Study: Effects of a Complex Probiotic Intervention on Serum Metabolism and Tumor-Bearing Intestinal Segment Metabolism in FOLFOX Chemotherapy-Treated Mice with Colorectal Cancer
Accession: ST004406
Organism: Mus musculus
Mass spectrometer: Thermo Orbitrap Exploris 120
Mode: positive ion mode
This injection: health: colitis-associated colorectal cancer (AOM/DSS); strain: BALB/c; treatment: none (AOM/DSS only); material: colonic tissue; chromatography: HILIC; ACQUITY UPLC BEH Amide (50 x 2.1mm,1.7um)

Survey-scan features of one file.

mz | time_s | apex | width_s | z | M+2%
295.025 | 213 | 3.6e5 | 6 | - | -
204.003 | 213 | 3.2e5 | 3 | - | -
345.079 | 213 | 3.0e5 | 3 | - | -
101.071 | 213 | 2.9e5 | 8 | - | -
379.007 | 213 | 2.8e5 | 6 | - | -
184.073 | 213 | 2.6e5 | 3 | - | -
124.024 | 213 | 2.6e5 | 14 | - | -
359.091 | 213 | 2.0e5 | 6 | - | -
180.978 | 213 | 1.9e5 | 14 | - | -
231.108 | 213 | 1.8e5 | 5 | - | -
381.982 | 213 | 1.6e5 | 6 | - | -
375.235 | 213 | 1.3e5 | 3 | - | -
400.989 | 213 | 1.3e5 | 3 | - | -
276.166 | 213 | 1.2e5 | 14 | - | -
358.021 | 213 | 1.1e5 | 6 | - | -
268.988 | 213 | 1.1e5 | 6 | - | -
403.964 | 213 | 1.0e5 | 5 | - | -
208.156 | 213 | 1.0e5 | 14 | - | -
297.999 | 213 | 3.0e5 | 6 | - | -
318.986 | 213 | 2.8e5 | 5 | - | -
276.018 | 213 | 2.2e5 | 7 | - | -
145.108 | 213 | 2.1e5 | 10 | - | -
80.049 | 213 | 1.7e5 | 4 | - | -
159.113 | 213 | 1.4e5 | 14 | - | -
105.068 | 213 | 1.2e5 | 3 | - | -
92.098 | 214 | 2.0e6 | 3 | - | -
267.134 | 214 | 1.3e6 | 3 | 1 | -
111.111 | 214 | 7.4e5 | 3 | 1 | 9
109.102 | 214 | 2.3e5 | 3 | - | -
359.203 | 214 | 1.1e5 | 3 | - | -
187.071 | 215 | 1.2e6 | 4 | - | -
107.967 | 215 | 8.9e5 | 14 | - | -
247.129 | 215 | 7.6e5 | 3 | - | -
261.119 | 215 | 3.3e5 | 4 | - | -
276.155 | 215 | 3.1e5 | 3 | - | -
203.114 | 215 | 3.0e5 | 4 | - | -
216.134 | 215 | 2.1e5 | 10 | - | -
128.082 | 215 | 1.3e5 | 11 | - | -
209.128 | 215 | 9.9e4 | 3 | - | -
244.075 | 215 | 1.0e6 | 3 | - | -
199.048 | 215 | 9.5e5 | 3 | - | -
178.107 | 215 | 8.8e5 | 17 | 1 | -
261.101 | 215 | 7.6e5 | 3 | - | -
221.030 | 215 | 7.2e5 | 3 | - | -
283.083 | 215 | 5.4e5 | 3 | - | -
255.097 | 215 | 5.4e5 | 8 | - | -
262.128 | 215 | 4.5e5 | 4 | - | -
288.228 | 215 | 3.1e5 | 4 | - | -
128.070 | 215 | 3.0e5 | 13 | - | -
95.060 | 215 | 2.4e5 | 6 | - | -
170.128 | 215 | 2.3e5 | 13 | - | -
179.118 | 215 | 2.2e5 | 14 | - | -
157.072 | 215 | 2.1e5 | 4 | - | -
145.097 | 215 | 2.0e5 | 4 | - | -
88.076 | 215 | 2.0e5 | 14 | - | -
123.055 | 215 | 1.7e5 | 11 | - | -
114.077 | 215 | 1.5e5 | 12 | - | -
166.086 | 215 | 1.4e5 | 13 | - | -
197.140 | 215 | 1.4e5 | 13 | - | -
165.066 | 215 | 1.2e5 | 14 | - | -
299.057 | 215 | 1.2e5 | 4 | - | -
226.180 | 215 | 1.1e5 | 13 | - | -
243.011 | 216 | 1.3e6 | 3 | - | -
231.170 | 216 | 4.3e5 | 4 | - | -
182.081 | 216 | 3.3e5 | 3 | - | -
218.150 | 216 | 3.2e5 | 8 | - | -
344.984 | 216 | 2.3e5 | 14 | - | -
207.014 | 216 | 2.0e5 | 8 | - | -
304.198 | 216 | 1.8e5 | 5 | - | -
174.112 | 216 | 1.7e5 | 4 | - | -
160.901 | 216 | 1.5e5 | 10 | - | -
176.091 | 216 | 1.1e5 | 3 | - | -
406.132 | 217 | 3.2e5 | 6 | - | -
164.930 | 217 | 2.7e5 | 14 | - | -
260.197 | 217 | 1.9e5 | 6 | - | -
302.146 | 217 | 1.4e5 | 4 | - | -
234.046 | 217 | 1.2e5 | 3 | - | -
257.161 | 217 | 1.2e5 | 9 | - | -
354.077 | 217 | 1.1e5 | 6 | - | -
334.960 | 217 | 1.1e5 | 6 | - | -
317.193 | 217 | 1.1e5 | 8 | - | -
263.175 | 217 | 1.1e5 | 14 | - | -
158.012 | 217 | 1.0e5 | 13 | - | -
277.150 | 218 | 4.3e5 | 5 | - | -
218.113 | 218 | 3.2e5 | 3 | - | -
144.077 | 218 | 2.2e5 | 4 | - | -
259.140 | 218 | 2.1e5 | 4 | - | -
190.082 | 218 | 1.9e5 | 6 | - | -
330.188 | 218 | 1.4e5 | 3 | - | -
249.983 | 218 | 1.3e5 | 4 | - | -
196.097 | 218 | 1.3e5 | 3 | - | -
259.249 | 218 | 1.2e5 | 14 | - | -
239.149 | 218 | 1.2e5 | 14 | - | -
290.269 | 218 | 1.2e5 | 13 | - | -
250.178 | 218 | 1.1e5 | 14 | - | -
208.181 | 218 | 1.0e5 | 10 | - | -
301.151 | 218 | 1.0e5 | 3 | - | -
228.001 | 218 | 1.0e6 | 4 | - | -
176.128 | 218 | 7.7e5 | 3 | - | -
184.980 | 218 | 6.7e5 | 3 | - | -
233.113 | 218 | 4.8e5 | 3 | - | -
174.149 | 218 | 3.3e5 | 3 | - | -
213.098 | 218 | 3.1e5 | 10 | - | -
190.107 | 218 | 2.8e5 | 3 | - | -
189.005 | 218 | 2.5e5 | 3 | - | -
284.161 | 218 | 2.4e5 | 3 | - | -
243.109 | 218 | 2.2e5 | 6 | - | -
172.133 | 218 | 1.9e5 | 4 | - | -
167.980 | 218 | 1.7e5 | 4 | - | -
315.055 | 218 | 1.7e5 | 3 | - | -
284.135 | 218 | 1.6e5 | 8 | - | -
359.124 | 218 | 1.5e5 | 4 | - | -
173.103 | 218 | 1.3e5 | 13 | - | -
228.996 | 218 | 1.3e5 | 6 | - | -
312.978 | 218 | 1.3e5 | 4 | - | -
171.113 | 218 | 1.2e5 | 5 | - | -
270.120 | 218 | 1.1e5 | 4 | - | -
310.004 | 218 | 1.1e5 | 5 | - | -
149.023 | 218 | 1.1e5 | 14 | - | -
163.050 | 218 | 1.1e5 | 13 | - | -
247.185 | 218 | 1.0e5 | 3 | - | -
72.081 | 219 | 2.0e6 | 14 | 1 | -
114.066 | 219 | 1.7e6 | 16 | - | -
144.982 | 219 | 6.2e5 | 14 | - | -
170.092 | 219 | 6.0e5 | 6 | - | -
157.083 | 219 | 5.8e5 | 11 | - | -
133.061 | 219 | 5.6e5 | 6 | - | -
171.088 | 219 | 4.4e5 | 4 | - | -
177.024 | 219 | 3.7e5 | 6 | - | -
168.077 | 219 | 3.7e5 | 4 | - | -
168.985 | 219 | 2.1e5 | 3 | - | -
243.974 | 219 | 1.8e5 | 3 | - | -
209.990 | 219 | 1.4e5 | 3 | - | -
214.112 | 219 | 1.2e5 | 3 | - | -
165.138 | 219 | 1.1e5 | 14 | - | -
212.974 | 219 | 1.1e5 | 3 | - | -
355.154 | 219 | 1.0e5 | 14 | - | -
434.188 | 220 | 1.3e6 | 5 | 1 | -
184.037 | 220 | 1.1e6 | 6 | - | -
166.026 | 220 | 7.6e5 | 3 | - | -
106.050 | 220 | 3.7e5 | 6 | - | -
184.133 | 220 | 1.9e5 | 6 | - | -
408.641 | 221 | 1.2e6 | 3 | - | -
161.130 | 221 | 7.9e5 | 3 | - | -
344.073 | 221 | 7.3e5 | 5 | - | -
383.069 | 221 | 6.5e5 | 5 | - | -
627.172 | 222 | 2.0e6 | 3 | - | -
71.073 | 222 | 1.7e6 | 3 | - | -
397.646 | 222 | 1.6e6 | 3 | - | -
124.998 | 222 | 1.5e6 | 3 | - | -
98.986 | 222 | 1.3e6 | 3 | - | -
240.100 | 222 | 1.3e6 | 3 | - | -
98.983 | 222 | 1.2e6 | 3 | - | -
269.094 | 222 | 1.2e6 | 3 | - | -
641.169 | 222 | 1.1e6 | 3 | - | -
86.096 | 222 | 1.0e6 | 5 | - | -
86.098 | 222 | 7.7e5 | 4 | - | -
71.074 | 222 | 7.0e5 | 3 | - | -
166.064 | 222 | 6.4e5 | 3 | - | -
626.175 | 222 | 6.2e5 | 4 | - | -
521.180 | 222 | 1.6e6 | 3 | - | -
277.083 | 222 | 1.2e6 | 3 | - | -
340.101 | 222 | 9.8e5 | 5 | - | -
766.265 | 222 | 8.8e5 | 3 | - | -
385.124 | 222 | 7.6e5 | 5 | - | -
426.112 | 222 | 5.5e5 | 5 | - | -
720.222 | 222 | 4.1e5 | 4 | - | -
225.100 | 223 | 2.1e6 | 5 | - | -
469.170 | 223 | 1.4e6 | 2 | - | -
167.010 | 223 | 1.3e6 | 3 | - | -
403.134 | 223 | 1.1e6 | 5 | - | -
451.160 | 223 | 1.0e6 | 3 | - | -
189.123 | 223 | 7.3e5 | 7 | - | -
176.092 | 223 | 5.9e5 | 2 | - | -
322.072 | 224 | 9.9e5 | 3 | - | -
432.222 | 224 | 8.7e5 | 5 | - | -
360.124 | 224 | 6.9e5 | 3 | - | -
481.152 | 224 | 1.5e6 | 2 | - | -
463.122 | 224 | 1.1e6 | 3 | - | -
710.203 | 224 | 7.0e5 | 2 | - | -
732.186 | 224 | 6.7e5 | 2 | - | -
302.145 | 224 | 6.5e5 | 3 | - | -
304.060 | 224 | 5.1e5 | 3 | - | -
286.150 | 224 | 3.1e5 | 3 | - | -
342.113 | 224 | 1.8e5 | 5 | - | -
475.083 | 225 | 1.7e6 | 3 | - | -
195.003 | 225 | 1.4e6 | 3 | - | -
304.161 | 225 | 1.3e6 | 3 | - | -
254.019 | 225 | 1.2e6 | 4 | - | -
198.052 | 225 | 1.1e6 | 3 | - | -
497.064 | 225 | 7.4e5 | 3 | - | -
318.167 | 225 | 6.7e5 | 3 | 2 | -
635.325 | 225 | 6.5e5 | 3 | - | -
690.138 | 225 | 6.2e5 | 2 | - | -
320.036 | 225 | 6.0e5 | 3 | - | -
449.127 | 225 | 5.4e5 | 3 | - | -
375.198 | 225 | 4.2e5 | 3 | - | -
229.058 | 225 | 2.6e5 | 3 | - | -
666.099 | 225 | 2.4e5 | 3 | - | -
265.111 | 225 | 2.2e5 | 10 | - | -
